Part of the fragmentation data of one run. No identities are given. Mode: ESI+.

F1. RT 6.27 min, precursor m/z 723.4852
233.177/0.15;495.269/0.19;551.325/0.40;607.390/0.45
608.400/0.27;663.455/1.00;664.458/0.78;681.473/0.12
685.435/0.38;686.461/0.19

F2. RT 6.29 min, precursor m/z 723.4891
495.271/0.18;551.326/0.52;552.337/0.11;607.394/0.43
608.390/0.20;663.454/1.00;664.456/0.45;665.464/0.11
685.434/0.31;686.429/0.13

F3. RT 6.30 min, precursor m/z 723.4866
439.201/0.07;495.266/0.17;551.331/0.24;607.390/0.28
608.396/0.12;663.455/1.00;664.459/0.56;665.456/0.08
685.439/0.24;686.439/0.11

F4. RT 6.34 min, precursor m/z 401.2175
163.071/0.16;352.679/1.00;353.181/0.60;353.678/0.24
353.714/0.08;354.177/0.14;357.996/0.08;378.998/0.08
389.706/0.15;399.309/0.25

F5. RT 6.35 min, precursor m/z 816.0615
321.260/0.05;707.425/0.04;735.413/0.04;795.557/0.04
803.678/0.04;812.535/0.04;813.067/0.06;813.591/0.04
814.556/0.11;816.061/1.00

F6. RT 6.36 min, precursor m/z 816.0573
182.130/0.05;299.834/0.07;451.681/0.05;547.265/0.06
685.437/0.07;737.503/0.05;813.089/0.15;813.579/0.11
814.546/0.07;816.060/1.00

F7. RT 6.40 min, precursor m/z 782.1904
223.064/0.13;356.070/0.14;372.106/0.15;373.097/0.30
374.096/0.19;375.090/0.13;447.123/0.20;448.115/0.11
505.106/0.11;782.191/1.00

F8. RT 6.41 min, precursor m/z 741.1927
225.041/0.21;239.092/0.24;299.062/1.00;355.069/0.24
359.028/0.30;415.038/0.22;429.089/0.51;503.109/0.55
504.110/0.32;505.107/0.23

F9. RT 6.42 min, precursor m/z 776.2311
223.060/0.38;297.082/0.29;355.069/0.56;356.072/0.28
359.026/0.36;371.099/1.00;372.099/0.28;429.092/0.63
445.125/0.50;446.130/0.27

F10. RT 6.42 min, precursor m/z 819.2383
223.056/0.38;285.010/0.39;371.106/1.00;429.094/0.36
430.087/0.24;446.125/0.28;503.109/0.28;815.553/0.72
816.058/0.42;816.556/0.40

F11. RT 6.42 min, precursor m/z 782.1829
224.062/0.25;298.084/0.37;299.055/0.22;357.071/0.33
371.109/0.15;372.098/0.34;373.100/0.39;430.100/0.15
448.122/0.21;782.184/1.00

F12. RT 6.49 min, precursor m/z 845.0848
235.116/0.11;334.809/0.10;337.102/0.13;464.270/0.08
683.053/0.09;737.515/0.09;841.588/0.11;842.095/0.10
842.591/0.15;845.097/1.00

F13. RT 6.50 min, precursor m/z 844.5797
196.149/0.07;293.705/0.06;337.107/0.13;365.129/0.07
551.290/0.06;674.413/0.06;799.157/0.07;823.288/0.06
842.592/0.13;844.585/1.00

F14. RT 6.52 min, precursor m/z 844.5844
157.097/0.08;244.162/0.07;255.159/0.07;337.104/0.07
456.298/0.07;563.363/0.09;841.644/0.13;842.119/0.19
842.605/0.09;844.583/1.00

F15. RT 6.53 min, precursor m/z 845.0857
194.109/0.07;302.214/0.13;337.100/0.13;679.463/0.09
738.495/0.07;842.151/0.12;842.600/0.14;843.115/0.15
843.525/0.09;845.087/1.00

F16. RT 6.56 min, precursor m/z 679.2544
114.063/0.06;157.119/0.06;337.107/0.74;338.096/0.09
365.135/1.00;366.138/0.29;441.116/0.06;523.479/0.07
663.486/0.07;677.522/0.07

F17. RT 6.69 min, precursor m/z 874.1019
215.144/0.08;235.155/0.08;429.084/0.09;559.466/0.09
563.379/0.12;871.130/0.13;871.629/0.17;872.113/0.10
872.584/0.18;874.106/1.00

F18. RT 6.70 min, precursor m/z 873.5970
233.178/0.09;302.710/0.14;353.019/0.06;505.858/0.07
527.036/0.06;680.474/0.10;832.010/0.08;871.142/0.16
871.626/0.17;873.603/1.00

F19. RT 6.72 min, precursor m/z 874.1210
87.039/0.45;232.108/0.53;244.175/0.56;272.078/0.53
274.213/0.45;580.088/0.47;853.642/0.48;871.119/1.00
871.630/0.95;872.135/0.98

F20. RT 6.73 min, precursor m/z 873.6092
117.090/0.08;175.129/0.07;217.100/0.07;331.228/0.07
563.373/0.07;844.133/0.07;866.295/0.07;871.136/0.12
871.852/0.07;873.610/1.00

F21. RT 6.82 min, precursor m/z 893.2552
223.062/0.34;299.063/0.45;355.072/0.73;356.074/0.36
371.101/1.00;372.103/0.41;373.097/0.27;429.087/0.26
445.119/0.46;446.120/0.34

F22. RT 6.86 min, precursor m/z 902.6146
184.942/0.12;215.163/0.12;273.199/0.14;332.068/0.11
379.006/0.09;389.776/0.09;522.477/0.16;663.025/0.09
900.626/0.22;902.626/1.00

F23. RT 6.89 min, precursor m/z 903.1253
215.146/0.11;251.037/0.09;340.231/0.10;397.763/0.09
461.017/0.10;865.317/0.09;886.483/0.09;900.150/0.11
901.141/0.18;903.125/1.00

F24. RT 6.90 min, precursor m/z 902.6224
200.127/0.15;244.168/0.10;273.186/0.10;621.426/0.19
679.451/0.11;851.838/0.11;899.948/0.11;900.144/0.16
900.652/0.14;902.625/1.00

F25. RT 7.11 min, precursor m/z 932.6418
169.081/0.16;175.132/0.14;207.014/0.18;447.297/0.17
466.703/0.14;621.412/0.19;874.278/0.14;891.292/0.14
929.674/0.34;932.653/1.00

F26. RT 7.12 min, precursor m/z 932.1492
107.042/0.08;158.155/0.08;262.185/0.09;421.858/0.08
458.997/0.14;680.463/0.10;785.447/0.09;795.530/0.10
929.145/0.18;932.146/1.00

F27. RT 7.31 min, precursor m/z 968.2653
239.097/0.28;299.055/0.29;355.067/0.81;356.076/0.26
359.029/0.69;371.099/1.00;372.102/0.41;429.087/0.41
445.123/0.66;447.117/0.25

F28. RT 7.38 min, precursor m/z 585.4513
109.103/0.08;189.002/0.08;210.138/0.08;231.008/0.12
233.109/0.08;328.895/0.09;411.201/0.08;442.976/0.09
450.967/0.08;585.448/1.00

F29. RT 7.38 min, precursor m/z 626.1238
137.102/0.06;204.974/0.05;247.931/0.05;393.969/0.05
415.965/0.05;541.011/0.09;559.024/0.05;622.027/0.13
623.033/1.00;624.038/0.20

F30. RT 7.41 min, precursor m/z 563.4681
209.114/0.20;237.112/0.32;281.296/0.24;282.278/1.00
283.283/0.19;299.301/0.24;309.326/0.18;310.310/0.71
327.336/0.21;563.465/0.18

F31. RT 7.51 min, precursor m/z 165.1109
83.055/0.09;84.957/0.08;95.057/0.08;102.973/0.10
125.982/0.13;136.108/0.07;148.082/0.08;150.090/0.08
163.081/0.09;165.111/1.00

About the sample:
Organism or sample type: Homo sapiens
Instrument: maXis
Sample: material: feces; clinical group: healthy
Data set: DrugMetabolism
